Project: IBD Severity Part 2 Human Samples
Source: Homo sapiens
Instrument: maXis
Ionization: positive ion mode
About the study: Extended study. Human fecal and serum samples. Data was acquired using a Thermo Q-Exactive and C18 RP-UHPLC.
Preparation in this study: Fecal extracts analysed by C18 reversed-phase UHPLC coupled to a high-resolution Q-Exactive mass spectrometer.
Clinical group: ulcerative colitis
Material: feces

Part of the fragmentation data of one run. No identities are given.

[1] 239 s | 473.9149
473.9136 100, 471.9081 74, 472.2426 51, 89.0579 10, 393.2079 9, 346.1284 9, 133.0835 8, 437.2351 5, 177.1099 5, 261.1318 4, 349.1796 4, 217.1013 4, 305.1550 3, 347.1360 3

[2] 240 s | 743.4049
743.4041 100, 740.3967 14, 740.8975 12, 133.0847 11, 741.3995 7, 177.1113 6, 89.0596 4, 732.4130 4, 732.9138 3, 733.4138 2, 221.1379 2, 375.1989 2, 481.2639 2, 371.2290 2, 525.2899 1, 327.2007 1, 239.1482 1, 283.1762 1, 415.2525 1, 331.1713 1, 419.2269 1, 199.0953 1, 175.0949 1, 393.2068 1, 287.1472 1, 349.1807 1, 507.2813 1, 463.2540 1, 265.1669 1, 569.3161 1, 243.1204 1, 437.2375 1, 328.2064 1, 459.2760 1, 155.0700 1, 131.0685 1

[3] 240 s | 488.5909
488.5893 100, 486.5837 54, 486.9179 33, 89.0586 6, 437.2361 6, 393.2084 5, 133.0846 5, 481.2607 4, 349.1802 3, 447.2390 3, 429.2294 2, 305.1582 2, 217.1014 2, 465.2527 2, 261.1276 2, 345.1410 2

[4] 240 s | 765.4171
765.4173 100, 762.9114 13, 762.4093 12, 763.4135 8, 133.0850 6, 177.1102 5, 763.9103 4, 89.0584 3, 754.4201 3, 393.2081 2, 349.1818 2, 754.9287 2, 305.1548 2, 525.2883 2, 437.2360 2, 481.2617 1, 375.1991 1, 221.1376 1, 622.2387 1, 303.1689 1, 569.3218 1, 373.2782 1, 327.1978 1, 265.1616 1, 755.9311 1, 463.2565 1, 718.3519 1, 747.3253 1, 331.1737 1, 355.2679 1, 283.1742 1, 175.0923 1, 261.1306 1, 755.4302 1, 134.0887 1, 491.9069 1

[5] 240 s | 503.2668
503.2650 100, 501.2593 50, 501.5946 36, 133.0843 12, 89.0577 9, 437.2343 9, 481.2610 8, 393.2100 6, 349.1816 5, 305.1534 5, 177.1105 4, 261.1314 3, 217.1023 2, 482.2602 2, 438.2428 2, 394.2188 2, 134.0882 2, 180.1010 2

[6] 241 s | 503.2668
503.2648 100, 501.2596 38, 501.5931 31, 437.2340 5, 133.0845 5, 393.2089 5, 89.0590 3, 481.2621 3, 305.1554 2, 177.1112 2, 261.1324 2, 349.1843 2, 482.2646 1, 217.1035 1

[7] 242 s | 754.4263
133.0845 100, 721.3920 38, 89.0588 36, 177.1110 31, 751.3933 31, 721.9022 25, 754.4260 24, 481.2644 23, 437.2328 21, 729.3757 21, 525.2878 21, 393.2104 21, 751.8947 20, 752.3876 20, 305.1552 19, 221.1361 18, 349.1823 18, 729.8715 16, 431.2746 12, 261.1306 11, 569.3129 10, 722.3934 10, 730.3785 9, 217.1057 9, 375.2009 8, 432.2788 8, 137.0585 7, 463.2522 7, 657.3569 7, 613.3429 7, 419.2267 7, 134.0876 6, 131.0699 6, 287.1471 6, 283.1749 6, 331.1769 6

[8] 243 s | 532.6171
532.6153 100, 530.6102 37, 530.9440 26, 133.0839 9, 465.2504 8, 89.0583 7, 437.2354 7, 481.2603 6, 429.2331 5, 511.2586 5, 521.2535 4, 305.1540 4, 393.2097 4, 447.2424 4, 177.1110 4, 525.2901 3, 466.2551 3, 482.2618 2, 261.1288 2, 349.1844 2, 483.2665 2, 155.0695 2, 515.9383 2, 87.0412 2, 394.2150 1, 516.6027 1, 217.1029 1, 166.0865 1, 243.1233 1, 493.2506 1

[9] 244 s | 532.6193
532.6159 100, 530.6091 39, 530.9440 26, 133.0839 8, 89.0583 6, 481.2626 5, 437.2341 5, 525.2885 4, 393.2092 4, 349.1831 4, 305.1561 4, 177.1104 3, 261.1269 2, 482.2604 2, 87.0424 2, 523.2628 2, 155.0693 1, 438.2425 1, 144.0766 1

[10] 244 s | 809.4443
809.4441 100, 806.4403 10, 806.9431 10, 133.0847 9, 807.4589 7, 177.1109 6, 798.4584 4, 798.9560 3, 89.0579 3, 525.2812 2, 481.2669 2, 175.0949 2, 371.2284 2, 799.4568 2, 349.1856 2, 178.1143 2, 776.9393 2, 219.1180 2, 309.1920 1, 221.1373 1, 415.2508 1, 437.2399 1, 459.2779 1, 613.3455 1, 283.1698 1, 807.3015 1, 327.1979 1, 243.1216 1, 239.1450 1, 331.1674 1, 375.1988 1, 569.3201 1, 785.4351 1, 265.1647 1, 217.1030 1, 567.2983 1

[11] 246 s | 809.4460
809.4433 100, 806.4326 15, 806.9473 11, 133.0847 10, 807.4559 8, 798.9483 7, 177.1091 5, 798.4503 4, 89.0571 4, 575.1328 2, 481.2555 2, 327.2036 2, 221.1410 2, 175.0977 2, 131.0691 2, 463.2500 2, 799.4590 2, 303.1745 1, 613.3355 1, 701.3810 1, 283.1731 1, 349.1813 1, 265.1656 1, 593.3328 1, 243.1194 1, 287.1477 1, 305.1557 1, 459.2658 1, 309.1917 1, 525.2873 1, 507.2791 1, 331.1715 1, 437.2379 1, 555.1263 1, 393.2066 1, 239.1492 1

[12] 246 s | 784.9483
133.0840 100, 177.1110 44, 89.0592 43, 776.4390 35, 776.9387 26, 221.1356 19, 437.2374 15, 393.2070 12, 777.4445 11, 415.2489 10, 175.0942 10, 525.2828 10, 281.0731 10, 327.1974 9, 375.1989 9, 217.1039 9, 287.1449 8, 309.1880 8, 283.1761 8, 549.1138 8, 131.0692 8, 261.1334 8, 331.1708 8, 265.1658 8, 463.2480 7, 481.2641 7, 243.1230 7, 459.2777 7, 349.1816 7, 239.1446 6, 569.3159 6, 743.4208 6, 199.0976 6, 371.2233 6, 419.2260 5, 353.2170 5

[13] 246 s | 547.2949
547.2913 100, 545.2853 36, 545.6188 30, 133.0840 9, 89.0582 5, 437.2369 5, 525.2889 4, 481.2577 4, 349.1819 4, 393.2086 3, 177.1113 3, 305.1533 3, 303.1684 2, 166.0877 2, 315.1360 2, 325.1460 2, 324.1410 2, 313.1562 1, 87.0443 1, 188.1037 1, 261.1344 1

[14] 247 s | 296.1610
124.0742 100, 125.0815 53, 285.1591 43, 110.0584 30, 164.0688 24, 180.1002 12, 96.0795 12, 211.1210 11, 126.0890 10, 283.1447 9, 286.1624 9, 191.1056 8, 136.0756 7, 271.1444 7, 282.1339 6, 106.0629 6, 225.1371 6, 284.1481 5, 163.0732 5, 270.1338 4, 212.1270 4, 111.0626 4, 145.0988 4, 226.1426 3

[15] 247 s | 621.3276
373.1743 100, 540.0052 61, 465.2231 36, 464.2177 32, 343.1658 27, 466.2309 23, 374.1795 23, 496.2439 20, 477.9881 19, 558.0169 18, 589.3018 18, 591.3184 15, 475.9943 13, 497.2501 11, 613.3013 11, 590.3022 10, 393.9689 10, 455.9872 9, 365.1501 9, 467.2351 9, 344.1654 7, 331.9549 7, 415.9696 7, 372.1701 6, 180.1012 6, 541.0095 6, 406.2074 5, 353.9565 5, 357.1429 5, 421.2354 4, 592.3191 4, 490.2253 4, 303.1665 4, 621.3343 4, 457.9810 4, 498.2532 4

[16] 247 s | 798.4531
133.0851 100, 591.3144 53, 89.0582 37, 177.1105 34, 481.2626 24, 373.2705 22, 592.3219 22, 798.4504 21, 569.3138 20, 221.1376 19, 437.2343 18, 393.2076 17, 593.3350 16, 525.2856 15, 375.2009 14, 305.1562 13, 613.3405 13, 265.1629 12, 287.1501 11, 349.1843 10, 391.2850 10, 629.2628 10, 507.2780 9, 355.2597 9, 239.1473 9, 327.2018 8, 374.2737 8, 283.1738 8, 463.2546 7, 481.7651 7, 175.0954 7, 261.1295 6, 309.1892 6, 415.2435 6, 570.3270 6, 397.2463 6

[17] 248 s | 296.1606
124.0744 100, 125.0820 45, 285.1591 40, 110.0584 24, 164.0684 20, 136.0745 11, 211.1226 10, 96.0788 10, 283.1445 9, 225.1369 9, 126.0886 8, 271.1417 7, 286.1625 7, 212.1277 5, 270.1349 5, 180.0995 5, 269.1266 4, 284.1461 4, 191.1061 4, 226.1436 3, 265.1357 3, 81.0564 3

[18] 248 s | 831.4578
831.4569 100, 828.9671 17, 828.4503 16, 133.0843 13, 303.1694 9, 829.4733 8, 820.4651 7, 177.1116 6, 89.0582 5, 820.9719 4, 629.2661 4, 528.1796 3, 821.4705 3, 591.3152 3, 283.1761 2, 393.2115 2, 304.1768 2, 525.2875 2, 481.2560 2, 437.2374 2, 415.2516 2, 375.1991 2, 239.1470 2, 349.1951 1, 331.1804 1, 569.3062 1, 178.1154 1, 305.1607 1, 134.0854 1, 180.0991 1, 287.1490 1, 507.2769 1, 529.1702 1, 327.2076 1, 630.7740 1, 221.1382 1

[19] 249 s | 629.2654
506.1986 100, 629.2675 84, 399.1196 64, 343.1651 56, 381.1128 43, 507.1992 40, 591.3186 30, 373.2765 23, 524.2083 23, 400.1263 22, 180.0990 22, 505.1858 20, 622.0267 15, 508.2111 14, 592.3290 14, 365.1469 14, 613.3043 13, 355.2628 13, 525.2124 13, 623.0338 11, 344.1739 11, 401.1312 9, 462.2132 8, 523.1992 8, 512.2103 7, 490.2303 7, 468.2466 6, 382.1166 6, 614.3054 6, 491.2348 6, 606.3213 6, 467.2474 6, 466.2266 5, 509.2246 5, 603.9589 5, 207.0501 5

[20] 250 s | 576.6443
576.6417 100, 574.6346 30, 574.9705 24, 89.0585 6, 437.2315 6, 133.0844 5, 393.2112 5, 525.2892 4, 569.3153 4, 481.2653 4, 177.1109 4, 349.1819 3, 482.2646 2, 283.1744 2, 261.1295 1, 479.2406 1, 565.3000 1, 217.1004 1, 303.1700 1, 95.0463 1, 210.1136 1, 221.1364 1, 394.2092 1, 305.1559 1

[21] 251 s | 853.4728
853.4739 100, 850.9698 17, 133.0834 16, 177.1094 11, 850.4549 11, 851.4949 11, 842.4753 7, 221.1373 7, 550.1528 6, 842.9719 5, 309.1861 5, 89.0579 5, 419.2268 5, 305.1539 4, 591.3161 4, 525.2896 4, 283.1763 4, 175.1006 4, 849.4379 4, 415.2460 4, 817.2053 4, 87.0449 3, 371.2232 3, 349.1783 3, 265.1589 3, 504.2980 3, 463.2429 3, 595.3387 3, 459.2708 3, 851.3953 3, 287.1447 3, 449.2366 3, 551.3055 3, 569.3025 3, 552.1687 3, 593.3222 3

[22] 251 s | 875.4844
875.4836 100, 873.5082 17, 872.9834 16, 177.1108 13, 133.0837 12, 864.4945 10, 221.1361 7, 872.4816 7, 305.1569 5, 99.0420 5, 265.1622 5, 303.1709 5, 327.2074 5, 525.3040 4, 415.2579 4, 865.0029 4, 873.3437 4, 393.2014 4, 613.3063 3, 622.0410 3, 873.2735 3, 438.2665 3, 498.3574 3, 503.2988 3, 665.3680 3, 743.2868 3, 551.3016 3, 595.3962 3, 390.2989 3, 451.3127 3

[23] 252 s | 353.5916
124.0382 100, 106.0267 51, 78.0329 10, 173.1309 5, 107.0295 5, 229.0603 4, 188.0732 4, 125.0434 4, 175.1461 4, 283.2027 4, 232.0623 4, 84.0801 4, 211.1455 4, 243.1774 3, 246.0517 3, 294.0635 3, 229.1562 3, 147.1190 3, 312.0797 3, 290.1154 3, 143.0813 3, 191.1049 3, 213.1628 3

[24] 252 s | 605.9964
605.9932 100, 587.2870 34, 603.9865 32, 604.3217 31, 464.2163 28, 588.2908 19, 463.2101 15, 462.2000 13, 465.2222 11, 133.0833 10, 89.0582 8, 303.1698 7, 481.2680 7, 589.2935 7, 180.1015 6, 437.2368 6, 144.0760 5, 482.2301 5, 177.1098 5, 480.2092 4, 301.1547 4, 569.3217 4, 525.2875 4, 261.1334 3, 483.2321 3, 111.0434 3, 591.3069 3, 304.1733 3, 166.0854 3, 305.1573 2, 393.2075 2, 604.4338 2, 448.2183 2, 384.7072 2, 604.1882 2, 288.1356 2

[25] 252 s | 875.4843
875.4841 100, 177.1093 19, 872.4683 19, 89.0574 16, 133.0861 14, 872.9772 12, 873.4918 12, 303.1712 12, 872.3961 11, 239.1509 10, 873.9636 9, 701.3783 8, 864.5005 8, 327.2050 7, 180.1008 7, 132.0702 6, 703.8290 6, 393.2032 6, 415.2439 6, 309.1893 6, 335.7481 6, 644.8208 6, 356.1174 6, 434.0874 6, 503.3082 5, 220.1297 5, 451.2422 5, 829.7988 5

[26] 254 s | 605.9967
605.9954 100, 603.9837 32, 133.0842 30, 604.3162 30, 299.1381 23, 89.0596 17, 464.2205 16, 587.2925 15, 481.2625 13, 525.2924 13, 303.1691 13, 603.2771 9, 305.1548 9, 177.1094 9, 482.2343 9, 301.1551 9, 569.3156 8, 287.1407 7, 393.2091 7, 588.2825 7, 462.2052 7, 389.2647 6, 358.1742 6, 180.1014 6, 463.2054 6, 166.0898 6, 465.2152 6, 291.1677 5, 437.2371 5, 283.1786 5, 589.3134 5, 466.2246 5, 131.0697 5, 484.2398 4, 349.1783 4, 480.2172 4

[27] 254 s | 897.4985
851.5001 100, 852.5055 62, 853.5093 23, 490.1958 12, 897.4924 9, 854.5179 5, 492.2085 5, 133.0824 5, 491.2037 4, 451.2466 3

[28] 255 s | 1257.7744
851.4985 100, 852.5027 46, 853.5116 34, 854.5195 13, 1257.7705 5, 855.5343 4

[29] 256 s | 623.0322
373.1756 100, 623.0317 90, 540.0073 75, 464.2170 68, 465.2253 53, 466.2308 34, 477.9891 27, 589.3015 25, 558.0178 22, 374.1775 17, 475.9897 17, 393.9697 14, 421.2380 13, 590.3024 11, 496.2421 11, 455.9854 10, 406.2122 10, 467.2340 9, 348.2074 9, 415.9718 8, 413.9745 7, 620.6661 7, 497.2520 7, 299.1392 6, 541.0089 6, 89.0583 6, 591.3103 6, 331.9539 5, 621.0061 5, 392.1986 5, 133.0853 4

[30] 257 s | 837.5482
431.2763 100, 429.2609 96, 430.2647 25, 432.2793 25, 373.2727 5, 355.2610 5, 433.2817 3

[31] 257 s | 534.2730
447.2408 100, 465.2517 84, 429.2307 75, 483.2621 66, 411.2190 45, 448.2452 31, 430.2319 26, 511.2545 20, 484.2644 20, 466.2546 18, 481.2467 18, 412.2216 13, 393.2082 10, 463.2397 8, 467.2544 7, 449.2459 6, 512.2599 5, 485.2635 5, 431.2378 5, 493.2434 5, 445.2243 5, 482.2476 4, 483.3574 4, 394.2137 4, 501.2788 4, 501.3654 4, 337.2510 4

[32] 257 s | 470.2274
345.1435 100, 346.1480 23, 431.2769 10, 347.1055 9, 180.1007 7, 429.2596 6, 347.1494 4, 343.1664 4, 355.2598 4, 285.1259 3

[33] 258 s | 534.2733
447.2411 100, 429.2300 83, 465.2504 80, 483.2606 64, 411.2193 43, 430.2354 28, 448.2458 24, 466.2544 21, 483.3544 16, 484.2654 16, 501.3656 15, 481.2448 14, 511.2536 12, 393.2081 11, 412.2213 11, 519.3788 8, 130.0849 8, 147.1107 7, 467.2634 6, 337.2526 6, 484.3602 6, 493.2509 6, 129.0987 5, 449.2482 5, 512.2595 5, 84.0796 5, 445.2254 4, 431.2370 4, 355.2605 4, 180.1016 4, 464.2353 4, 319.2385 4, 482.2491 3, 494.2465 3

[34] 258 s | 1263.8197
855.5304 100, 856.5380 42, 853.5176 26, 854.5145 18, 857.5329 13, 1263.8251 13, 1261.7887 7, 429.2578 4, 991.5288 3

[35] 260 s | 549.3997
549.3995 100, 422.2349 19, 428.2766 11, 465.2556 10, 429.2340 10, 180.1039 8, 351.1375 8, 547.3704 7, 409.1846 7, 175.1193 7, 421.2426 6, 498.2707 6, 160.0759 6, 483.2587 6, 402.1055 5, 140.0656 5, 401.1111 5, 402.1705 5, 546.3262 5, 345.1651 5, 267.0913 5, 307.1409 5, 301.1559 5, 354.6743 5, 379.2350 5, 306.6683 5, 343.1645 5, 298.1539 5, 510.3245 5, 546.2982 5, 128.0661 5, 451.2139 5, 317.1494 5, 383.0798 5, 204.9701 4, 288.1515 4

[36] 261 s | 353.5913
124.0382 100, 106.0275 61, 171.1136 14, 159.1142 14, 78.0329 12, 119.0846 7, 125.0395 7, 180.0983 6, 319.2398 5, 297.9918 5, 309.0746 5, 107.0312 5, 266.0194 5, 270.1106 5, 133.1010 5, 301.1042 5, 302.9623 5, 316.1186 4, 147.1163 4, 213.1632 4, 148.0700 4, 351.2151 4, 270.9671 4, 291.0673 4, 309.1225 4, 245.1515 4, 220.0993 4, 199.1437 4

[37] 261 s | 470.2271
345.1431 100, 347.1065 31, 346.1455 24, 343.1613 17, 344.1486 17, 180.0985 10, 239.1800 8, 166.0848 8, 301.1559 7, 116.0731 7, 453.3142 7, 266.1149 7, 347.1604 6, 348.1133 6, 325.1456 6, 262.1600 6, 281.1202 5, 273.1161 5, 317.1503 5, 383.2009 5, 110.0975 5, 245.0684 5, 181.0738 5, 311.1435 5, 108.0416 5, 287.1351 5, 187.1414 5, 285.1527 5, 109.0982 5, 303.1787 5, 409.1644 5, 333.1070 5, 96.0501 4, 130.0834 4, 135.0987 4, 326.0973 4

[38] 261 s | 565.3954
565.3937 100, 337.1035 15, 305.0844 6, 137.0585 6, 180.1008 5, 213.0543 5, 161.0594 5, 166.0876 4, 175.1219 4, 563.3555 4, 349.1487 4, 227.1449 3, 111.0422 3, 235.1812 3, 563.3216 3, 247.1382 3, 518.2791 3, 87.0467 3, 299.1400 3, 120.0780 3, 447.2403 3, 317.1645 3, 359.0794 3, 441.1030 3, 494.3435 3, 338.0961 2, 561.3062 2, 325.0924 2, 383.7923 2, 340.0209 2, 294.1091 2, 547.7245 2, 294.0765 2, 351.0865 2, 563.2333 2

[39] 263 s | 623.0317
623.0310 100, 540.0052 77, 477.9895 33, 558.0132 26, 393.9695 18, 455.9860 15, 475.9908 14, 413.9772 11, 415.9712 10, 541.0079 10, 457.9783 6, 331.9531 5, 559.0186 5, 351.9624 4

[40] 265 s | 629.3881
426.2515 100, 629.3879 81, 426.7537 59, 389.2673 24, 353.2463 22, 417.2465 21, 371.2586 17, 427.2537 16, 417.7492 10, 407.2786 9, 620.3806 8, 620.8804 6, 390.2723 6, 354.2504 5, 325.2518 5, 372.2586 4, 427.7548 4, 435.2572 3, 408.2421 3
